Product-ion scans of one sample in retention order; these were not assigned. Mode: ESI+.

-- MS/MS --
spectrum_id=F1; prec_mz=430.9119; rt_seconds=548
429.3167  23
428.3839  21
417.1710  6
401.3201  7
387.1691  21
366.2607  18
365.0961  17
312.2998  46
311.2957  100
309.2815  12
307.9913  8
292.2185  19
281.7932  18
226.9508  20
159.0935  5
158.9650  41

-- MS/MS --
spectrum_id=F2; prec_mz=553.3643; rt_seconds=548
553.3702  42
551.7088  33
551.6306  100
551.4956  27
551.4196  30
551.3967  36
550.6409  90
485.2962  27
484.2795  40
466.2262  36
379.2289  31
370.2200  28
369.2110  23
357.2062  23
347.2072  25
345.1631  31
343.1361  24
314.2154  29
313.1754  54
298.3437  27
270.2372  25
242.9311  37
226.9628  35
217.1259  39
216.9178  33
157.0092  40
156.8820  31
129.9828  39

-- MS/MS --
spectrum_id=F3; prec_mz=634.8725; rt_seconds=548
633.1190  22
632.4231  14
566.1559  16
563.3748  13
537.3980  17
537.3367  16
443.8157  16
373.2298  11
362.9354  23
315.1263  11
311.2997  10
296.2538  11
288.8904  11
287.1272  13
287.0058  15
283.2701  19
265.1767  13
262.7676  11
230.9290  14
227.9554  19
226.9515  100
197.9714  13
163.0390  10
160.9642  16
158.9639  67
158.0259  11
122.1077  11
96.9221  11

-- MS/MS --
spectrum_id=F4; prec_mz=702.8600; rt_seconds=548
699.0061  9
665.4778  12
664.4770  9
469.2910  9
362.9250  13
311.2974  9
304.9773  9
301.2143  9
299.1247  10
294.9315  13
291.1206  11
275.0055  13
265.9649  10
259.9265  9
257.2158  10
242.9330  12
236.1054  10
228.9582  15
227.9568  18
226.9536  100
223.1351  10
188.1357  9
186.1019  9
160.9844  10
159.9709  9
158.9659  68
158.9028  11
105.8767  10

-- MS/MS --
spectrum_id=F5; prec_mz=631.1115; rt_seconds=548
631.1175  24
629.5084  16
628.3741  20
627.4528  16
627.3082  17
599.9178  18
582.4006  15
565.1193  26
563.3889  18
496.8161  21
428.8495  15
411.3620  14
388.9766  27
366.8971  18
362.9164  14
359.2215  15
359.1838  18
338.0818  18
324.1822  18
307.2163  16
301.2161  16
252.9024  14
248.9489  15
242.9528  18
226.9524  100
192.0046  15
191.1231  21
158.9622  80

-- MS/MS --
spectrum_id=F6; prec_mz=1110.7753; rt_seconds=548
1042.7755  11
964.7703  11
778.7648  10
719.8282  11
634.8580  17
624.9078  13
616.9824  11
611.3300  10
582.6696  11
570.3262  10
566.8827  20
540.7839  9
537.2029  14
511.3969  10
498.9154  19
496.8516  11
457.2962  10
430.9094  53
374.1955  10
362.9237  24
349.1607  12
294.9302  10
282.8935  9
266.9720  12
252.9119  10
242.9286  10
226.9520  100
182.8069  10

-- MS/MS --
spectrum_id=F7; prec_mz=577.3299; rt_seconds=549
577.3360  60
575.4105  36
575.3776  70
574.8936  34
574.3640  23
557.6355  26
557.3207  46
494.2419  28
441.3202  24
412.1455  38
410.1317  25
373.1759  27
371.2483  33
343.2209  29
331.2150  31
311.2869  28
265.1767  23
243.9621  29
242.9546  43
241.9651  26
240.9625  100
238.9151  32
226.9448  25
223.8879  30
188.9487  27
186.9497  34
168.9378  75
138.1263  36

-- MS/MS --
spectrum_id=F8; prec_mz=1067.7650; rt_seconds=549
1013.6996  13
933.6641  13
855.8592  14
740.0353  15
641.2024  13
590.8558  20
558.1150  19
555.3782  46
554.3674  26
554.0833  17
553.3706  100
552.4136  19
551.4146  22
538.4075  17
537.3906  45
516.3779  14
514.8685  16
453.1516  13
448.8994  19
430.9254  19
423.6596  20
420.8843  21
388.8627  17
359.2064  18
359.0254  15
352.9009  16
226.9626  18
159.9205  19

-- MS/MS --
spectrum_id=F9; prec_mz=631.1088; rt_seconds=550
629.6033  20
629.4135  27
570.7255  26
565.1185  22
563.3747  24
544.3536  24
521.9104  27
502.9435  24
486.4105  34
436.9576  27
436.7953  28
430.2932  27
429.7319  20
426.8651  22
369.2531  25
367.2021  24
363.9219  29
357.1440  24
323.3478  22
271.0197  22
247.2027  28
226.9518  100
221.9326  24
200.8579  24
199.1269  28
183.1865  19
173.8375  30
158.9673  24

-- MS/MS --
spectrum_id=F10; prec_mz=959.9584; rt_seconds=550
944.7162  37
931.6279  35
912.5483  41
899.9542  55
897.7106  36
864.8260  47
850.7372  38
660.7933  42
634.8980  33
556.8838  41
553.3621  43
537.3978  88
485.1339  42
442.8727  33
429.8681  44
417.9099  36
397.8945  64
374.1955  49
362.9296  39
352.8989  71
327.8982  43
311.2974  35
295.9319  39
294.9432  36
226.9527  100
130.1060  44
120.9821  38
109.8724  54

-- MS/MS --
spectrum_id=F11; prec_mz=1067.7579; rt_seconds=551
1008.1161  10
671.2237  10
556.8591  19
556.3732  13
555.3730  21
554.3695  28
553.3680  100
552.4149  13
551.4152  13
538.3940  46
537.3995  27
497.2765  10
472.9793  12
470.4030  11
465.1986  10
444.8678  12
441.2314  12
418.7652  13
408.2346  14
388.8266  9
369.1996  12
365.7649  10
362.9285  12
332.1313  11
320.8645  12
232.8986  13
226.9574  16
122.9248  13

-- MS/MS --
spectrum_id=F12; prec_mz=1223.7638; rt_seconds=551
728.9599  14
712.3847  14
710.3615  21
709.3787  43
580.3380  46
579.3337  53
578.3356  73
577.3376  100
509.3051  14
503.8668  15
499.8317  13
453.1549  14
431.9164  13
411.1593  26
411.1326  13
409.1462  58
362.9270  20
318.8569  13
301.1964  13
242.9245  27
240.9590  27
226.9493  20
226.1325  15
186.9523  16
176.9315  13
172.1121  14
158.9720  13
155.0201  14

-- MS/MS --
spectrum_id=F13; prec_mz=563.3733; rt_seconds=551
563.3768  100
561.4383  33
561.3926  26
560.7641  27
560.4060  23
560.3589  29
543.2943  37
542.6241  29
519.3344  31
495.2546  22
454.3929  26
436.9691  23
413.2787  30
311.3248  20
293.8873  19
293.2019  21
282.2922  38
264.2694  36
240.2269  33
231.0797  26
226.9587  47
226.9503  48
212.1104  25
193.0066  34
184.8925  31
158.9612  18
145.9627  35
139.0703  29

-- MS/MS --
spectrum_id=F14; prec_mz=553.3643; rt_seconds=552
551.6254  49
550.9568  21
550.6340  100
480.8636  22
447.9247  23
438.8431  21
431.8996  23
380.8886  24
378.8095  28
376.2726  21
362.8624  29
356.8706  26
320.9286  30
312.3053  29
311.3036  28
308.8573  34
302.8046  20
299.3580  40
298.3456  52
283.2614  22
253.9124  23
250.9018  26
175.9823  28
168.9412  23
165.1342  24
163.0004  27
155.0671  29
130.9926  24

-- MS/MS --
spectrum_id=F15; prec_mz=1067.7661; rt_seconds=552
735.9782  13
578.8502  16
556.3987  15
555.3690  27
554.3660  63
554.0866  14
553.3723  100
553.1547  14
552.4165  14
551.4162  13
551.1157  13
549.2856  13
545.1420  15
539.4051  13
538.3877  12
537.3829  16
512.5350  13
506.8509  14
504.0587  15
498.9420  14
441.0222  21
306.8982  14
301.2207  19
265.9609  13
242.9274  24
231.1250  12
226.9523  15
158.9626  12

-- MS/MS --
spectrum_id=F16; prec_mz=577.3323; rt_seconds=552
575.4124  28
557.6388  37
555.9340  33
479.1107  39
422.7905  27
413.1349  34
412.1444  33
410.1427  31
409.1535  64
371.1751  29
305.8322  31
305.1538  29
282.2769  35
267.2869  48
260.8894  34
242.9576  100
241.9760  42
240.9599  65
240.8843  42
239.9030  33
238.9083  37
226.9413  29
216.7824  41
188.9469  38
186.9441  35
184.2273  40
168.9384  37
135.0856  30

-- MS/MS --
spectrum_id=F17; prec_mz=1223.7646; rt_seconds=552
1219.7013  11
1116.0038  14
1079.2968  10
747.8885  10
712.3877  13
711.3935  24
710.3848  28
709.7006  10
709.3812  34
693.2595  10
592.8055  12
582.3366  10
581.3392  10
580.4219  13
580.3342  13
579.3351  100
578.3416  57
577.3334  82
447.9163  10
436.4781  10
423.2612  14
411.1492  12
409.1590  33
326.8818  10
273.0478  11
242.9611  37
240.9613  11
135.0047  10

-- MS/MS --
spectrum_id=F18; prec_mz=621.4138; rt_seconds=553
621.4150  74
619.4572  55
611.9338  30
601.3356  43
580.3480  33
579.3411  45
578.3539  32
577.3397  53
537.3847  36
461.2190  33
411.1569  29
409.1431  57
331.1073  29
242.9591  75
240.9594  100
224.9637  34
203.1033  29
196.9445  31
188.9469  33
182.9437  60
180.9302  30
171.9319  31
170.9390  82
169.9412  32
168.9360  52
164.9527  32
148.9329  29
134.9376  33

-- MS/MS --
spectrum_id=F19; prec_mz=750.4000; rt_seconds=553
712.3744  21
711.3747  48
710.3808  72
709.4817  8
709.3779  100
696.3506  9
696.2451  7
695.3396  20
694.3612  11
693.3499  34
683.8023  8
631.4285  8
573.2427  7
538.3994  10
521.2183  8
506.6946  7
505.2172  7
504.1352  7
487.1740  14
449.1184  7
442.7296  7
433.2702  7
389.2115  7
273.0250  7
265.1892  7
213.0391  7
197.0173  8
175.0938  7

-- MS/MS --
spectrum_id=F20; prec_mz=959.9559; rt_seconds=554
859.7109  28
836.7167  27
559.0643  25
558.7961  21
556.8641  24
555.7562  22
547.0727  33
541.1719  24
540.4406  34
539.2706  34
538.3945  100
537.3956  52
525.7725  24
522.8011  23
509.8400  20
446.3511  35
444.8722  21
418.9161  25
385.1855  22
378.8104  22
353.3192  32
308.8891  20
306.8929  26
301.2104  27
250.9055  41
243.9431  36
242.9338  25
226.9550  27

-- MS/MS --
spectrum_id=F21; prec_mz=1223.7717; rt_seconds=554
711.3719  42
710.3765  20
709.3700  37
677.9442  18
602.7866  18
593.6641  17
581.3626  22
580.3442  46
580.3113  16
579.3317  85
578.3444  72
577.3381  100
577.2668  19
545.7654  18
540.4036  22
537.3969  17
443.8904  27
442.8763  17
411.1649  27
409.1530  19
301.1447  17
255.9847  19
242.9581  31
242.9152  16
241.9638  28
240.9693  39
236.1142  18
158.9592  17

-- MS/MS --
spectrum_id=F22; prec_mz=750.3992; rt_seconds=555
712.3935  24
711.3746  29
710.3838  71
709.3801  100
708.8046  13
696.3445  11
695.3690  15
695.3290  14
694.3625  10
694.3297  14
693.4066  12
693.3444  41
659.7844  10
654.3381  10
653.3315  15
631.4299  14
572.2088  12
537.4083  16
471.1501  13
452.8245  10
449.1346  12
306.8321  10
267.8535  12
252.8797  10
243.9523  10
240.9678  10
207.1311  13
148.1107  12

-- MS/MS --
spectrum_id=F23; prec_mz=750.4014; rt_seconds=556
713.3525  11
712.3738  20
711.3783  57
710.3859  49
709.3809  100
696.3558  20
694.3244  11
693.3367  43
655.3063  11
653.3290  12
585.6993  16
538.3859  11
521.2324  15
474.7169  12
471.6647  15
471.1477  12
448.1779  16
447.1420  13
387.2130  14
333.0735  21
321.8923  12
317.0613  14
289.1572  22
288.9407  17
253.0793  14
242.0165  14
226.9595  15
158.9653  15

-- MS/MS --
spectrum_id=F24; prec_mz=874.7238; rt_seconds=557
810.6873  8
651.2089  11
546.6818  29
539.4019  14
538.8086  11
538.4055  12
537.3971  100
536.7962  9
536.3813  10
484.9535  11
481.3269  8
473.4992  12
461.0785  10
459.8570  10
447.9041  16
438.8394  12
419.8577  8
369.2143  9
309.9570  12
308.9591  13
285.9409  12
256.2140  8
254.1443  13
247.0115  12
226.9516  33
222.9802  12
158.9610  12
129.9946  19

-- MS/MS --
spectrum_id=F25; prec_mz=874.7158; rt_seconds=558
872.8685  25
655.3757  42
628.1704  39
625.3452  28
599.6639  25
590.6764  25
539.4006  31
538.3884  100
537.3956  88
505.7412  37
496.3012  28
464.8259  34
442.8808  31
436.7160  33
417.3821  42
412.8769  33
402.8204  26
398.7959  36
369.2107  27
365.3012  55
354.4053  42
319.7003  30
260.7292  32
229.1086  38
174.9360  31
158.9654  31
129.9902  28
107.9696  39

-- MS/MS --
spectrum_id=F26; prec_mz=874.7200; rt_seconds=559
728.1552  11
696.7081  24
696.5767  17
668.6285  16
643.7244  12
624.7283  15
590.0526  22
568.8059  15
540.3857  17
539.4191  10
539.3802  19
538.4028  50
537.3900  100
526.6724  22
499.8859  19
453.8846  29
448.2415  23
378.7986  15
363.1551  16
362.1318  24
348.8928  22
344.1357  18
343.0805  16
306.8953  22
302.1267  23
243.9371  25
232.8959  16
107.9634  18

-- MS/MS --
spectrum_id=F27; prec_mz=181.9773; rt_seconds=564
170.0920  25
168.0836  24
148.9670  32
141.9523  32
141.9060  31
128.9483  28
126.9722  32
126.9514  40
121.0914  31
116.9703  44
113.9589  37
112.9562  19
101.9528  100
98.9616  24
97.9661  37
97.9377  20

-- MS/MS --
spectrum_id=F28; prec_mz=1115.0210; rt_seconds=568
1001.4291  8
982.4550  12
945.5834  9
941.8599  10
930.8488  14
922.0406  14
918.5146  13
902.8806  6
854.7052  9
789.0445  17
773.5623  8
630.7563  10
282.8930  9
257.0780  12
206.0269  9
196.0348  47
195.0999  10
195.0369  24
194.0351  100
192.0125  12
178.0240  9
177.0110  10
176.0273  15
174.0052  14
142.9987  11
142.8916  11
136.1032  10
121.9844  13

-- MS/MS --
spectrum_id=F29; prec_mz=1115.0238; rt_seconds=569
1021.8832  7
1016.5332  11
1003.9005  7
961.4957  8
932.3683  8
914.6650  7
889.0424  8
853.5717  6
834.3815  11
747.0246  10
509.0991  6
493.8655  7
350.8919  7
301.0759  9
233.0569  9
213.0102  7
202.0167  7
197.0342  7
196.0319  28
195.1446  7
195.0362  9
194.0363  100
192.0193  15
178.0268  7
158.9754  8
156.8246  7
152.9850  7
148.9817  7

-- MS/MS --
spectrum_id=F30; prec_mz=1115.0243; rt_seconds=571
1053.9230  4
946.2760  5
922.0173  5
872.9801  5
775.5572  7
718.7067  7
672.9067  7
617.9809  7
302.9575  4
209.0061  7
197.0451  6
197.0231  6
196.0353  31
195.0362  13
194.0363  100
193.9093  6
192.0265  4
189.0840  8
178.0246  6
176.8285  5
176.0271  8
175.0018  5
174.0027  7
167.0223  7
150.9918  7
147.0422  5
125.9868  8
107.9675  7

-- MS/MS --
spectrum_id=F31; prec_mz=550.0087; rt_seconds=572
496.7444  56
458.9527  46
454.7454  54
447.7862  60
441.6960  62
438.8562  49
400.3074  49
389.9344  47
374.1719  64
358.1467  54
342.9365  48
341.9421  94
327.9987  67
320.9218  70
248.9987  51
245.9460  48
232.8714  45
222.9594  46
215.1885  53
204.0804  66
192.0099  52
163.9549  54
155.9807  46
133.9709  46
115.9603  66
103.0833  47
97.9751  49
95.0074  100

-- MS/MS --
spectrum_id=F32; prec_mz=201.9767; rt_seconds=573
185.9252  29
178.9175  26
154.9837  15
141.9534  15
139.0212  13
138.9601  38
135.9523  39
132.0518  6
131.9771  100
130.9700  44
129.9561  38
128.9529  26
115.9627  38
114.9576  15
113.9611  26
100.8965  26
96.9396  32

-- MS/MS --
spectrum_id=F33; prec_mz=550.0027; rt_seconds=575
543.7033  27
526.7271  29
472.2531  31
466.7287  33
462.9954  26
445.7798  25
437.4649  26
433.7803  40
430.4539  29
422.2430  33
414.8122  26
413.2166  41
399.0742  31
385.2913  33
375.7561  31
342.2515  28
326.1811  41
321.9396  36
264.1468  32
247.9306  46
247.0023  33
227.9202  36
204.1630  26
189.9252  31
184.9632  32
169.1718  36
133.9709  32
115.9616  100

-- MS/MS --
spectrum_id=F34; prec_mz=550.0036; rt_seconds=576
472.2568  20
457.1548  16
456.2659  14
454.9616  13
444.7419  12
443.8022  13
431.9288  14
418.7652  15
383.8350  16
378.7051  12
359.7302  13
341.1584  13
324.0096  16
321.9270  13
301.9049  13
297.9445  14
286.0417  14
237.9772  15
178.0001  22
167.9391  14
147.0154  14
132.0266  15
119.9573  17
117.9645  20
115.9619  100
113.9652  14
109.1037  16
107.0902  12

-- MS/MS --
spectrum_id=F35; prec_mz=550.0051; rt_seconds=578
545.9698  22
543.9686  27
530.4100  28
528.6239  23
455.3481  31
454.9319  24
453.9391  26
441.4657  24
438.7934  31
437.6976  27
437.0482  31
421.7315  26
392.7454  23
362.2184  23
344.9443  21
330.9721  28
321.9373  40
299.9301  25
299.7302  20
260.9667  25
247.9257  23
234.9717  21
229.9194  21
183.9520  21
176.8813  21
133.9713  23
117.9602  23
115.9614  100

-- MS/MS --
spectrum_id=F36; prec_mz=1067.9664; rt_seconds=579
1011.8999  27
1005.9321  23
1004.0393  25
1001.9372  29
998.9941  41
976.8618  30
922.0354  36
891.4000  19
872.9330  27
836.6021  41
832.6290  40
807.0934  5
779.7809  30
580.4180  27
531.3874  48
476.4491  54
176.9763  38
175.1414  30
174.9753  53
174.8807  31
166.9816  51
164.9828  100
150.9926  28
149.9745  31

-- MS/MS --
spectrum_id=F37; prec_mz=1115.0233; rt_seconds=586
1011.9930  13
962.4941  7
958.1027  12
931.4189  9
914.3866  12
912.7744  8
893.7471  10
856.0607  7
826.9001  9
802.5805  6
785.6093  9
784.6166  12
726.6400  7
353.9177  8
246.9237  9
198.1222  14
197.0401  12
196.8272  7
196.0332  48
195.8957  17
195.0370  13
194.0336  100
193.8397  11
192.0139  6
172.9407  8
139.9848  15
132.8855  11
113.8504  9

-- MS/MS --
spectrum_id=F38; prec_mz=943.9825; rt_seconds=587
921.9871  54
911.5377  41
873.5859  25
851.6365  57
822.4035  57
780.9929  41
771.3394  70
765.9594  25
744.5461  45
727.6342  87
710.6617  100
685.8340  59
672.9164  84
668.2526  45
655.2686  57
641.2371  57
609.7557  25
587.8499  96
535.9346  9
512.6530  45
507.7640  9
253.0921  45
118.9785  50

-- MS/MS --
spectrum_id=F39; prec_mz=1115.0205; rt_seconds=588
1009.0908  15
996.5925  8
976.4762  13
968.2715  10
967.5037  9
947.4211  7
943.9786  15
916.4958  9
901.7933  16
774.6428  13
766.1025  10
706.6192  5
212.0006  13
208.9427  9
206.0243  16
201.9030  21
199.0228  15
196.0363  67
195.0390  11
194.0356  100
192.0320  10
192.0099  14
178.0268  13
177.0721  21
171.9896  14
150.9804  11
142.1243  6

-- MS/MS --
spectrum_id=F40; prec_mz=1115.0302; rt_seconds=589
1018.6661  11
981.9315  15
979.4509  10
965.4924  14
910.0057  16
904.3648  11
872.4329  10
839.6729  11
805.4767  12
790.8461  9
778.5750  11
770.1345  12
705.6405  11
597.0443  14
211.9976  16
204.0334  14
197.0364  10
196.0343  78
195.0695  14
195.0431  12
194.0375  100
193.0151  12
192.0126  13
187.9935  11
179.1305  18
178.0277  23
175.0254  19
165.9334  14

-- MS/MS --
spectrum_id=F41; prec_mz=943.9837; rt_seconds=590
943.9839  100
921.9685  20
851.5490  26
830.9639  37
825.5568  15
825.5167  24
803.0270  34
791.0476  27
786.3469  29
768.6052  47
748.6625  61
724.8662  36
719.6724  51
713.9016  26
708.3500  5
687.6488  41
681.8262  34
632.8677  41
622.2827  55
606.3984  43
599.6683  31
413.3290  6
390.2764  49
373.7524  30

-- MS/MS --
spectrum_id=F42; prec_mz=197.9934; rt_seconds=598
182.9991  6
175.9667  11
174.9737  61
171.9348  40
168.0630  49
140.9593  68
140.8553  34
138.9525  100
128.9619  68
120.9491  48
116.9766  41
112.9583  60
112.0906  49
102.9339  60

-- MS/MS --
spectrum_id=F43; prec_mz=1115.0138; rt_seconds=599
1035.4023  8
993.9297  3
924.9259  7
908.4692  6
865.3750  11
794.7912  8
766.8239  10
735.5903  8
697.7007  15
688.8287  8
677.9909  11
309.1761  19
204.0334  13
202.0179  18
198.1112  26
196.0882  14
196.0315  34
194.0336  100
193.9397  13
176.0353  14
176.0168  15
167.9340  17
167.2048  16

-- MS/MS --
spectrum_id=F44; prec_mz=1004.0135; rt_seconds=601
986.7140  28
945.9995  29
944.9652  37
944.1884  30
943.9804  100
937.5219  13
926.3848  17
922.0042  47
920.4517  6
892.9744  26
884.6022  21
869.8594  38
834.2542  34
833.8575  37
826.7748  32
761.6956  44
688.7187  31
661.7900  37
659.6925  26
456.7422  51
443.4375  56
293.2497  38
238.8900  30
155.0969  46
105.9297  6

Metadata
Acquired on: maXis
Sample: method: Bruker maXis qTOF, positive ESI, C18 reversed phase LC-MS/MS; run type: standard
Title: NIH Natural Products Library
